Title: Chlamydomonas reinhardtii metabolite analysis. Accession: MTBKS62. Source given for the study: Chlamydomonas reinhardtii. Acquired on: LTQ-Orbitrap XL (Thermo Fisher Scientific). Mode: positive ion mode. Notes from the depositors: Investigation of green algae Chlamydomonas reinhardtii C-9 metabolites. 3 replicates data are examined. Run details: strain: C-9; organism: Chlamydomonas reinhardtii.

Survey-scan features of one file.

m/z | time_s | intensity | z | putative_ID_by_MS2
1143.5260 | 1402 | 3.8e5 | 2 |
1355.4333 | 1402 | 3.7e5 | 1 |
487.1656 | 1402 | 3.2e5 | 1 |
757.1986 | 1402 | 2.7e5 | 1 |
353.0915 | 1402 | 2.3e5 | 2 |
788.3032 | 1402 | 1.9e5 | 1 |
1333.4514 | 1402 | 1.9e5 | 1 |
153.5833 | 1405 | 3.8e5 | 2 |
306.1593 | 1405 | 2.8e5 | 1 |
241.0310 | 1412 | 7.4e6 | 1 | Cystine, C6H12N2O4S2 [M+H]+
152.9913 | 1412 | 6.7e5 | - |
156.0762 | 1412 | 3.0e5 | - |
188.1211 | 1415 | 2.3e5 | 2 |
447.0675 | 1418 | 5.1e5 | 1 |
156.0767 | 1421 | 1.4e7 | 1 | C6H9N3O2 [M+H]+
175.1186 | 1421 | 5.9e5 | - |
178.0587 | 1424 | 2.5e5 | - |
886.4104 | 1424 | 2.4e5 | 2 |
189.1597 | 1427 | 1.6e6 | 1 |
274.1873 | 1427 | 4.9e5 | 1 |
449.0769 | 1427 | 3.8e5 | 1 |
427.0950 | 1430 | 2.8e6 | 1 |
156.0767 | 1432 | 1.4e7 | 1 | C6H9N3O2 [M+H]+
214.0512 | 1432 | 8.2e6 | 2 |
215.0491 | 1432 | 7.6e5 | 2 |
307.0831 | 1435 | 1.8e6 | 2 |
197.1009 | 1435 | 4.5e5 | 1 |
613.1592 | 1435 | 3.4e5 | 1 |
175.1220 | 1435 | 2.4e5 | 1 |
253.1294 | 1435 | 2.1e5 | 1 |
1090.2045 | 1435 | 2.0e5 | 1 |
175.1189 | 1438 | 2.5e7 | 1 |
176.1222 | 1438 | 1.7e6 | 1 |
176.1160 | 1438 | 3.9e5 | - |
349.2304 | 1438 | 2.3e5 | - |
838.2282 | 1440 | 7.7e5 | 1 |
246.1811 | 1440 | 3.5e5 | 1 |
860.2101 | 1440 | 2.4e5 | 1 |
175.1230 | 1440 | 2.2e5 | - |
1141.9697 | 1443 | 3.4e5 | 2 |
